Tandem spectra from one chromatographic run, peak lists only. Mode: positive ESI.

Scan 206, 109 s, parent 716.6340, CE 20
503.304:18.3
309.280:16.9
227.201:14.3
177.113:42.5
175.133:15.6
133.086:100.0
117.091:14.0
101.060:57.4
89.060:71.8
59.050:49.2

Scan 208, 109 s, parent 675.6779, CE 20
528.302:29.4
490.253:22.7
472.243:21.9
434.188:20.5
267.124:21.4
175.133:19.9
117.091:32.8
71.072:52.8
71.067:100.0
59.050:29.0

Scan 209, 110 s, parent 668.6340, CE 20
566.987:52.7
451.194:52.6
354.269:58.5
316.918:57.3
255.234:76.6
215.128:100.0
199.133:71.5
117.092:60.8
89.060:55.0
59.050:73.5

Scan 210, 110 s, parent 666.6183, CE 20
255.232:21.2
233.174:12.0
177.113:10.4
175.133:23.8
133.086:10.0
118.094:10.7
117.091:68.3
89.060:9.9
60.053:12.7
59.050:100.0

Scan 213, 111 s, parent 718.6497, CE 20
515.889:53.0
505.316:55.2
434.806:53.2
363.783:58.8
339.157:48.2
305.680:68.5
248.785:52.3
241.756:64.7
89.060:100.0
82.959:54.6

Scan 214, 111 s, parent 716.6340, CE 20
503.304:29.6
309.281:20.1
221.139:21.8
177.112:59.8
133.086:80.3
117.091:48.0
101.060:100.0
89.060:98.4
87.045:16.6
59.050:48.9

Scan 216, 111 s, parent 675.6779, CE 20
528.304:87.5
490.255:39.6
434.190:100.0
433.188:35.0
324.188:48.9
323.185:94.2
268.127:52.3
267.123:54.8
117.091:91.2
59.050:84.8

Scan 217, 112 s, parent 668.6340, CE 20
255.232:9.6
199.133:10.4
133.086:8.8
122.889:5.5
89.060:5.3
78.998:5.6
71.069:100.0
59.050:7.3

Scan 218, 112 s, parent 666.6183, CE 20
267.098:8.6
255.233:9.4
233.175:18.0
175.133:31.6
133.086:13.6
124.852:7.7
117.091:98.6
115.076:14.5
89.061:11.5
59.050:100.0

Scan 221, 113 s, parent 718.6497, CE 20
227.505:42.1
192.201:30.5
184.074:43.5
164.508:30.8
136.234:33.0
133.086:60.0
97.712:55.9
97.705:100.0
90.561:32.7
89.340:29.3

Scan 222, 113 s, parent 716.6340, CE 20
503.304:25.1
309.279:25.8
177.112:61.7
175.132:15.3
133.086:100.0
117.091:33.8
101.060:83.4
89.060:72.6
87.045:14.6
59.050:38.9

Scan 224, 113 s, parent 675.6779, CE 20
528.308:87.3
490.253:61.5
472.242:78.6
434.190:61.3
416.180:49.6
324.189:56.2
323.184:100.0
267.123:62.4
117.091:60.9
59.050:56.9

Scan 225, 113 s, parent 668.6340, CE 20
586.097:77.5
495.062:65.4
348.108:64.3
255.234:68.8
199.134:100.0
179.903:64.3
133.086:71.9
117.091:91.9
81.070:66.0
59.050:87.4

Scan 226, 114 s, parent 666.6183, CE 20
255.230:9.1
233.175:20.3
175.133:31.2
133.086:18.3
117.091:59.4
115.076:10.0
71.073:21.3
71.071:39.1
71.067:87.1
59.050:100.0

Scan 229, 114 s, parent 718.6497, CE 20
201.103:51.3
184.073:58.6
153.199:46.7
133.086:100.0
111.990:44.8
106.007:46.9
89.061:64.5

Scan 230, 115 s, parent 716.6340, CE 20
503.308:29.8
309.279:13.4
177.113:30.0
175.133:11.0
133.086:100.0
117.092:18.6
101.060:50.8
89.060:70.1
87.045:15.6
59.050:25.6

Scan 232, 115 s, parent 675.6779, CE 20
528.305:100.0
490.252:68.7
472.242:62.4
434.188:89.6
416.179:52.4
324.190:90.9
323.186:99.1
267.122:60.4
117.091:67.1
59.050:84.9

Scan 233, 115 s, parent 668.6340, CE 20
521.375:46.7
302.253:36.9
300.366:42.6
227.203:45.0
199.133:58.3
133.087:65.0
59.050:100.0

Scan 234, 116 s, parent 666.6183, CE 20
283.263:9.4
233.175:16.8
175.133:30.3
133.086:9.3
118.095:10.9
117.091:61.4
115.075:13.9
89.061:11.4
60.053:13.3
59.050:100.0

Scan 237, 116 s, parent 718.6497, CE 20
231.227:45.2
184.073:49.8
153.872:37.7
150.928:41.1
133.086:100.0
115.971:47.1
89.060:47.5

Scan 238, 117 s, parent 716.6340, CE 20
503.307:32.6
309.279:17.0
221.138:13.6
177.112:58.8
133.086:100.0
117.091:26.7
101.060:59.6
89.060:80.7
87.045:13.3
59.050:31.2

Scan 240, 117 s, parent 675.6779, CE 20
528.304:89.9
490.252:71.2
472.240:58.1
434.190:100.0
433.185:55.8
324.188:66.1
323.187:86.1
267.124:66.5
117.092:60.5
59.050:78.1

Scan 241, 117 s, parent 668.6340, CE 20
497.988:75.7
358.148:73.6
325.269:69.3
227.200:90.4
199.133:100.0
128.081:72.8
117.091:98.6
89.060:67.3
59.050:94.6

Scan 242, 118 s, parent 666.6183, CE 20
389.382:9.5
283.263:9.8
233.175:18.7
175.133:31.2
133.086:18.0
117.091:78.6
115.076:17.2
89.060:11.1
59.050:100.0
57.035:11.3

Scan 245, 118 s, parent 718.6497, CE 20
688.957:44.8
615.422:44.3
517.805:43.0
493.490:44.0
227.204:45.4
224.202:38.4
186.222:39.3
133.086:52.1
89.060:100.0

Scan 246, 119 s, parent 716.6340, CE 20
503.306:28.4
309.278:10.9
221.139:12.9
177.112:49.7
133.086:100.0
117.091:24.0
101.060:46.0
89.060:68.6
87.045:12.9
59.050:26.0

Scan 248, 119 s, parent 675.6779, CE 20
528.306:96.6
490.251:78.9
434.189:75.5
433.187:66.0
416.179:77.7
324.189:85.4
323.184:100.0
267.124:58.9
117.091:71.9
59.050:55.9

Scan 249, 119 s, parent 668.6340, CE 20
647.064:49.5
607.197:50.3
449.331:43.7
407.773:48.2
352.375:51.1
199.133:100.0
117.092:80.8
94.862:41.1
59.050:60.4

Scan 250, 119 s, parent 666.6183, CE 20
349.403:11.3
233.175:18.0
182.808:12.2
177.114:9.8
175.133:34.1
117.092:62.9
115.075:12.5
59.050:100.0
51.948:10.3

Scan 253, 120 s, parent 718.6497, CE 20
683.620:9.2
550.654:8.8
546.838:9.3
276.119:9.0
177.112:10.4
133.087:16.9
89.061:19.0
71.073:23.7
71.071:38.1
71.066:100.0

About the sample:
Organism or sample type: Homo sapiens
Acquired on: Thermo Q Exactive Plus Orbitrap
Study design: In-depth lipidomics of human subcutaneous and visceral white adipose tissue from lean and obese individuals, building a reference lipidome. Tissue pools by depot and phenotype were analysed with several chromatography and acquisition methods.
Material: adipose tissue
Clinical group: lean
Sample: depot location: Subcutaneous
Data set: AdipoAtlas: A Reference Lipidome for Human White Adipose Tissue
